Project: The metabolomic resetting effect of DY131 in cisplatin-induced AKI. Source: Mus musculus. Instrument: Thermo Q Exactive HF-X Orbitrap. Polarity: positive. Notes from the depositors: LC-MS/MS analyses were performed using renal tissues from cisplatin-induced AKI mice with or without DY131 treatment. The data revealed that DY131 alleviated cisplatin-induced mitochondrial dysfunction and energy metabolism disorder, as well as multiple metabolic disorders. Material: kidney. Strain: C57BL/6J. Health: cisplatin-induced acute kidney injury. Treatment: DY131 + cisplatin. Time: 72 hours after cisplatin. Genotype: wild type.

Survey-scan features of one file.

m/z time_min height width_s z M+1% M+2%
323.1 0.43 2.8e4 3 - - -
265.0 0.43 7.8e3 8 - - -
140.1 0.45 3.2e5 7 - - -
296.1 0.45 1.9e5 6 - - -
254.1 0.45 9.7e4 3 - - -
334.0 0.45 5.7e4 4 - - -
336.3 0.45 3.6e4 6 - - -
256.3 0.46 7.5e4 14 - - -
367.3 0.46 5.8e4 5 - - -
162.1 0.46 3.7e4 18 - - -
202.0 0.46 3.6e4 9 - - -
242.1 0.46 1.9e4 6 - - -
317.1 0.46 1.7e4 6 - - -
160.1 0.46 9.0e3 5 - - -
132.1 0.48 2.9e5 4 - - -
106.1 0.48 1.8e5 4 - - -
151.1 0.48 1.2e5 4 - - -
249.1 0.48 1.2e5 5 - - -
247.1 0.48 9.1e4 4 - - -
265.1 0.48 7.3e4 3 - - -
199.2 0.48 5.1e4 8 - - -
236.1 0.49 2.8e4 21 - - -
925.3 0.51 4.0e5 3 - - -
1000.3 0.51 2.8e5 3 - - -
612.2 0.51 2.8e5 3 - - -
898.8 0.51 1.1e5 4 - - -
872.8 0.51 9.4e4 4 - - -
504.1 0.51 8.0e4 4 - - -
608.4 0.51 7.8e4 5 - - -
399.3 0.51 7.7e4 5 - - -
850.3 0.52 4.2e5 3 - - -
355.1 0.52 4.1e5 4 - - -
311.2 0.52 4.1e5 5 - - -
851.2 0.52 3.6e5 4 - - -
708.6 0.52 3.0e5 4 - - -
322.1 0.52 2.4e5 4 - - -
713.5 0.52 2.4e5 4 - - -
653.5 0.52 2.0e5 4 - - -
445.1 0.52 1.9e5 3 - - -
641.5 0.52 1.9e5 4 1 32 -
248.1 0.52 1.8e5 6 - - -
293.2 0.52 1.7e5 6 - - -
636.6 0.52 1.3e5 4 - - -
308.0 0.52 1.2e5 3 - - -
651.5 0.52 9.3e4 4 - - -
357.1 0.52 9.0e4 4 - - -
623.5 0.52 6.9e4 3 - - -
634.6 0.54 3.4e5 5 1 55 -
445.4 0.54 2.1e5 5 - - -
176.1 0.54 1.8e5 5 - - -
781.5 0.54 1.4e5 7 - - -
702.6 0.54 1.2e5 5 - - -
617.5 0.54 1.1e5 5 - - -
149.0 0.54 7.9e4 3 - - -
165.1 0.54 7.7e4 6 - - -
671.6 0.54 6.2e4 5 - - -
461.3 0.54 5.3e4 4 - - -
201.2 0.54 4.8e4 5 - - -
340.3 0.55 2.0e5 5 - - -
444.4 0.55 2.0e5 5 - - -
383.3 0.55 1.7e5 5 - - -
161.1 0.55 1.3e5 5 - - -
604.5 0.55 1.2e5 3 1 35 -
381.3 0.55 9.6e4 3 - - -
211.1 0.55 3.6e4 6 - - -
333.3 0.57 3.9e5 4 - - -
626.6 0.57 3.8e5 5 - - -
336.3 0.57 3.7e5 5 - - -
644.6 0.57 3.6e5 5 1 52 -
621.6 0.57 3.2e5 5 - - -
133.1 0.57 2.7e5 5 - - -
574.5 0.57 2.4e5 4 - - -
247.2 0.57 2.1e5 8 - - -
209.2 0.57 1.8e5 3 - - -
329.2 0.57 1.6e5 5 - - -
163.1 0.57 1.5e5 4 - - -
616.6 0.57 1.5e5 4 - - -
149.1 0.57 1.2e5 5 - - -
619.6 0.57 1.2e5 3 - - -
158.1 0.57 1.1e5 3 - - -
562.5 0.57 1.1e5 4 - - -
419.2 0.57 1.1e5 4 - - -
195.1 0.57 5.9e4 5 - - -
81.1 0.57 5.8e4 5 - - -
188.1 0.58 3.5e5 5 1 16 -
403.2 0.58 2.8e5 4 - - -
421.3 0.58 2.7e5 4 - - -
434.3 0.58 2.4e5 5 - - -
373.1 0.58 2.2e5 5 - - -
153.1 0.58 2.2e5 3 - - -
182.1 0.58 2.1e5 3 1 23 -
142.1 0.58 2.0e5 4 - - -
492.5 0.58 1.4e5 4 - - -
210.1 0.58 1.2e5 3 - - -
159.1 0.58 1.1e5 4 - - -
844.6 0.58 9.5e4 3 - - -
436.3 0.60 2.8e5 4 - - -
165.9 0.60 2.1e5 3 - - -
156.1 0.60 1.7e5 3 - - -
95.1 0.61 4.1e5 4 - - -
310.2 0.61 4.0e5 4 - - -
277.2 0.61 3.6e5 4 - - -
312.3 0.61 2.9e5 4 - - -
115.1 0.61 2.8e5 4 - - -
105.0 0.61 2.6e5 5 - - -
175.1 0.61 2.1e5 3 - - -
131.1 0.61 1.6e5 3 - - -
129.1 0.61 1.5e5 3 - - -
127.1 0.63 1.3e5 5 - - -
140.1 0.67 3.5e5 4 - - -
228.2 0.72 7.9e4 8 - - -
187.1 0.72 6.0e4 8 - - -
470.1 0.74 1.2e5 5 - - -
137.1 0.76 2.1e5 12 - - -
85.1 0.76 8.9e4 6 - - -
118.1 0.78 1.0e5 9 - - -
207.2 0.78 8.8e4 14 - - -
91.1 0.78 7.3e4 6 - - -
196.1 0.79 2.5e5 5 - - -
95.1 0.79 2.4e5 21 - - -
189.1 0.79 1.6e5 5 - - -
311.3 0.79 1.1e5 6 - - -
191.1 0.80 2.7e5 5 - - -
148.0 0.80 2.6e5 14 - - -
99.1 0.80 1.4e5 14 - - -
680.5 0.80 1.4e5 4 - - -
518.5 0.80 1.0e5 4 - - -
199.1 0.80 9.9e4 9 - - -
155.1 0.80 7.1e4 13 - - -
142.1 0.82 9.2e4 12 - - -
146.1 0.82 8.2e4 11 - - -
167.2 0.83 1.1e5 17 - - -
116.1 0.85 2.3e5 5 - - -
208.2 0.85 2.0e5 3 - - -
233.1 0.85 1.9e5 5 - - -
129.1 0.85 1.3e5 6 - - -
791.6 0.87 3.1e5 6 - - -
81.0 0.87 2.6e5 18 - - -
136.1 0.87 2.6e5 32 - - -
158.1 0.87 2.0e5 12 - - -
253.1 0.87 5.1e4 5 - - -
74.1 0.88 2.8e5 31 - - -
143.1 0.88 9.9e4 11 - - -
206.1 0.88 7.5e4 8 - - -
356.4 0.90 2.3e5 4 - - -
100.1 0.90 1.5e5 12 - - -
358.4 0.91 3.5e5 4 - - -
222.1 0.91 7.9e4 5 - - -
150.1 0.91 6.1e4 5 - - -
138.1 0.93 1.4e5 16 - - -
98.0 0.93 7.9e4 13 - - -
354.0 0.93 7.3e4 8 - - -
295.1 0.94 3.1e5 5 - - -
89.1 0.94 3.1e5 5 - - -
304.3 0.96 1.3e5 6 - - -
208.2 0.97 3.5e5 7 1 15 -
282.3 1.00 3.3e5 6 - - -
879.6 1.00 3.1e5 8 - - -
127.1 1.02 3.9e5 4 - - -
79.0 1.02 2.2e5 6 - - -
625.5 1.02 1.8e5 6 - - -
300.3 1.03 2.9e5 9 - - -
140.1 1.03 2.8e5 5 - - -
742.5 1.06 3.9e5 20 - - -
169.1 1.06 2.7e5 9 - - -
280.3 1.06 2.0e5 7 - - -
751.5 1.08 3.7e5 46 - - -
878.6 1.08 2.4e5 9 - - -
140.1 1.08 2.0e5 5 - - -
156.1 1.08 1.5e5 8 - - -
716.5 1.12 1.0e5 18 - - -
90.0 1.12 9.9e4 7 - - -
181.0 1.12 9.3e4 14 - - -
99.1 1.12 9.0e4 4 - - -
132.1 1.14 1.3e5 15 - - -
245.0 1.14 1.3e5 5 - - -
86.1 1.15 3.5e5 5 - - -
327.2 1.15 1.6e5 7 - - -
167.1 1.15 1.3e5 11 - - -
82.0 1.15 1.1e5 24 - - -
187.1 1.17 6.3e4 8 - - -
152.1 1.17 5.6e4 5 - - -
148.0 1.18 1.0e5 8 - - -
143.1 1.18 9.0e4 6 - - -
344.2 1.20 2.8e5 9 - - -
88.1 1.20 1.6e5 7 - - -
245.1 1.20 1.1e5 7 - - -
109.1 1.21 1.5e5 18 - - -
100.1 1.21 7.8e4 14 - - -
158.1 1.26 4.7e4 7 - - -
206.1 1.27 1.8e5 31 - - -
388.3 1.29 2.7e5 9 - - -
212.2 1.29 7.7e4 9 - - -
191.1 1.30 1.2e5 9 - - -
90.1 1.32 1.4e5 19 - - -
232.1 1.32 1.2e5 20 - - -
649.5 1.32 5.2e4 8 - - -
838.6 1.33 2.2e5 5 - - -
752.6 1.35 3.6e5 59 - - -
127.1 1.35 1.5e5 9 - - -
516.3 1.35 1.2e5 10 - - -
432.3 1.36 4.1e5 7 1 21 -
756.6 1.36 3.3e5 8 - - -
140.1 1.36 2.7e5 25 - - -
779.6 1.36 2.5e5 5 - - -
175.1 1.36 1.4e5 8 - - -
599.5 1.36 1.0e5 14 - - -
80.0 1.36 6.1e4 5 - - -
390.3 1.38 1.7e5 7 - - -
224.1 1.39 9.8e4 26 - - -
252.3 1.41 1.7e5 5 - - -
93.2 1.41 7.0e4 10 - - -
104.1 1.42 3.2e5 18 - - -
385.3 1.42 2.8e5 24 - - -
177.1 1.42 2.8e5 7 - - -
652.4 1.44 1.7e5 18 - - -
88.1 1.44 1.2e5 29 - - -
560.3 1.44 1.1e5 9 - - -
83.6 1.44 5.7e4 6 - - -
74.1 1.45 2.8e5 31 - - -
168.1 1.47 1.7e5 9 - - -
856.6 1.47 1.6e5 17 - - -
692.4 1.47 8.5e4 20 - - -
144.1 1.50 3.4e5 8 - - -
82.0 1.50 9.2e4 5 - - -
187.1 1.50 8.5e4 9 - - -
386.3 1.50 6.7e4 8 - - -
838.6 1.51 1.8e5 14 - - -
148.1 1.51 1.2e5 9 - - -
167.1 1.53 1.5e5 8 - - -
696.4 1.53 1.4e5 20 - - -
181.0 1.53 1.1e5 12 - - -
178.1 1.53 5.4e4 6 - - -
399.2 1.54 1.0e5 6 - - -
337.2 1.54 5.6e4 6 - - -
757.6 1.56 2.2e5 12 - - -
604.4 1.56 1.6e5 13 - - -
90.1 1.56 1.6e5 7 - - -
379.7 1.56 8.4e4 7 - - -
183.1 1.57 1.3e5 5 - - -
781.6 1.59 3.5e5 7 - - -
142.1 1.59 1.1e5 40 - - -
94.1 1.60 1.1e5 20 - - -
168.1 1.60 1.1e5 5 - - -
130.1 1.62 1.8e5 10 - - -
212.2 1.62 7.2e4 6 - - -
99.1 1.63 2.9e5 13 - - -
138.1 1.63 1.2e5 32 - - -
140.1 1.68 2.8e5 36 - - -
648.4 1.68 1.7e5 12 - - -
82.1 1.68 7.3e4 16 - - -
169.1 1.70 1.6e5 12 - - -
116.1 1.70 7.3e4 14 - - -
692.4 1.73 9.3e4 8 - - -
171.1 1.74 1.9e5 100 - - -
443.3 1.74 1.3e5 15 - - -
296.1 1.74 1.2e5 11 - - -
207.2 1.74 4.9e4 7 - - -
180.1 1.76 9.6e4 15 - - -
86.1 1.77 2.2e5 40 - - -
224.1 1.77 8.1e4 12 - - -
84.1 1.80 2.3e5 23 - - -
256.3 1.82 2.5e5 19 - - -
779.6 1.82 2.2e5 23 - - -
401.8 1.82 1.1e5 9 - - -
80.0 1.82 5.7e4 8 - - -
74.1 1.85 2.6e5 65 - - -
337.3 1.85 8.5e4 9 - - -
401.3 1.86 2.3e5 15 - - -
609.4 1.86 2.0e5 13 - - -
137.0 1.86 7.8e4 17 - - -
224.1 1.86 7.5e4 4 - - -
148.1 1.86 7.5e4 6 - - -
692.4 1.88 1.9e5 12 - - -
854.6 1.88 1.5e5 6 - - -
288.2 1.88 6.5e4 10 - - -
323.1 1.88 4.7e4 5 - - -
649.5 1.89 7.1e4 12 - - -
85.1 1.91 1.7e5 21 - - -
90.1 1.91 1.6e5 14 - - -
88.1 1.91 1.5e5 24 - - -
557.3 1.91 6.7e4 8 - - -
777.6 1.92 1.3e5 9 - - -
789.6 1.94 2.8e5 10 - - -
177.1 1.94 1.2e5 5 - - -
753.6 1.95 1.5e5 15 - - -
386.3 1.95 7.6e4 11 - - -
377.2 1.97 1.1e5 22 - - -
423.8 1.97 9.9e4 15 - - -
339.3 1.98 9.4e4 26 - - -
730.5 2.00 1.8e5 10 - - -
625.5 2.00 1.7e5 25 - - -
700.5 2.00 1.3e5 39 - - -
137.0 2.00 9.8e4 13 - - -
113.1 2.01 2.3e5 11 - - -
130.1 2.01 1.7e5 8 - - -
95.1 2.01 1.7e5 15 - - -
226.2 2.01 1.1e5 7 - - -
207.2 2.01 9.8e4 33 - - -
224.1 2.01 8.4e4 15 - - -
127.1 2.04 6.9e4 15 - - -
94.1 2.06 1.0e5 23 - - -
141.0 2.06 5.6e4 9 - - -
445.3 2.09 1.2e5 18 - - -
166.0 2.10 1.9e5 13 - - -
753.6 2.10 1.3e5 11 - - -
337.3 2.10 1.3e5 25 - - -
600.5 2.12 9.4e4 32 - - -
160.0 2.12 5.1e4 6 - - -
241.0 2.13 9.4e4 9 - - -
623.5 2.13 8.1e4 35 - - -
232.1 2.15 2.4e5 18 - - -
244.3 2.16 3.6e5 4 - - -
162.1 2.16 2.5e5 12 - - -
302.3 2.18 3.0e5 4 - - -
726.5 2.18 3.0e5 71 - - -
167.1 2.18 1.7e5 14 - - -
98.1 2.18 8.1e4 63 - - -
445.8 2.18 7.1e4 19 - - -
697.4 2.19 1.5e5 12 - - -
626.5 2.21 8.3e4 29 - - -
487.3 2.21 7.6e4 11 - - -
187.1 2.21 5.6e4 5 - - -
357.2 2.22 1.6e5 5 - - -
399.2 2.24 2.1e5 17 - - -
599.5 2.24 1.8e5 33 - - -
730.5 2.25 3.3e5 12 - - -
139.1 2.25 6.1e4 11 - - -
75.1 2.25 3.6e4 5 - - -
771.6 2.27 2.2e5 14 - - -
90.0 2.27 1.9e5 5 - - -
399.7 2.27 1.1e5 9 - - -
774.5 2.27 1.0e5 5 - - -
251.1 2.28 6.6e4 5 - - -
137.0 2.30 1.7e5 13 - - -
703.5 2.30 8.5e4 31 - - -
727.5 2.31 1.0e5 6 - - -
224.1 2.31 5.5e4 7 - - -
728.6 2.33 1.1e5 8 - - -
470.1 2.33 9.0e4 24 - - -
211.1 2.33 7.9e4 9 - - -
702.5 2.34 1.7e5 42 - - -
196.0 2.34 6.2e4 12 - - -
218.1 2.34 5.5e4 12 - - -
72.0 2.34 4.0e4 11 - - -
763.6 2.36 3.0e5 15 - - -
368.4 2.36 2.2e5 5 - - -
754.5 2.36 1.6e5 26 - - -
100.1 2.38 1.4e5 44 - - -
154.1 2.38 4.4e4 5 - - -
379.7 2.39 2.5e5 12 - - -
94.1 2.39 1.1e5 34 - - -
467.3 2.39 9.5e4 23 - - -
342.3 2.39 7.3e4 5 - - -
174.1 2.39 3.8e4 6 - - -
718.6 2.41 2.6e5 28 1 46 -
370.7 2.41 1.9e5 14 - - -
156.1 2.41 4.2e4 4 - - -
421.3 2.42 4.1e5 9 - - -
200.0 2.42 8.9e4 31 - - -
601.5 2.42 6.4e4 13 - - -
80.0 2.42 4.9e4 13 - - -
743.5 2.44 3.0e5 23 - - -
140.1 2.44 3.0e5 5 - - -
194.2 2.44 1.2e5 15 - - -
113.0 2.44 1.1e5 20 - - -
421.8 2.45 1.7e5 13 - - -
212.1 2.45 1.5e5 9 - - -
731.5 2.47 1.9e5 8 - - -
153.1 2.47 9.1e4 26 - - -
127.1 2.47 7.6e4 13 - - -
337.2 2.47 6.9e4 13 - - -
693.6 2.47 6.3e4 11 - - -
603.5 2.47 4.7e4 12 - - -
412.7 2.48 8.9e4 13 - - -
704.5 2.48 8.9e4 11 - - -
180.1 2.48 8.8e4 15 - - -
187.1 2.48 7.9e4 10 - - -
185.1 2.48 3.2e4 5 - - -
72.5 2.48 2.7e4 7 - - -
716.5 2.50 4.0e5 24 1 44 -
720.6 2.50 3.0e5 24 1 43 -
84.1 2.50 2.5e5 41 - - -
402.3 2.50 9.3e4 12 - - -
692.6 2.50 7.8e4 18 - - -
575.5 2.50 7.8e4 17 - - -
235.1 2.51 1.6e5 11 - - -
260.1 2.51 1.1e5 13 - - -
288.2 2.51 1.1e5 17 - - -
167.1 2.51 8.1e4 7 - - -
360.3 2.51 7.3e4 11 - - -
868.6 2.51 4.7e4 5 - - -
173.1 2.51 4.3e4 9 - - -
140.1 2.53 2.4e5 12 - - -
392.7 2.53 2.0e5 13 - - -
138.1 2.53 1.9e5 31 - - -
132.1 2.53 9.7e4 29 - - -
82.1 2.53 5.2e4 13 - - -
326.1 2.54 2.1e5 21 - - -
443.8 2.54 1.9e5 8 - - -
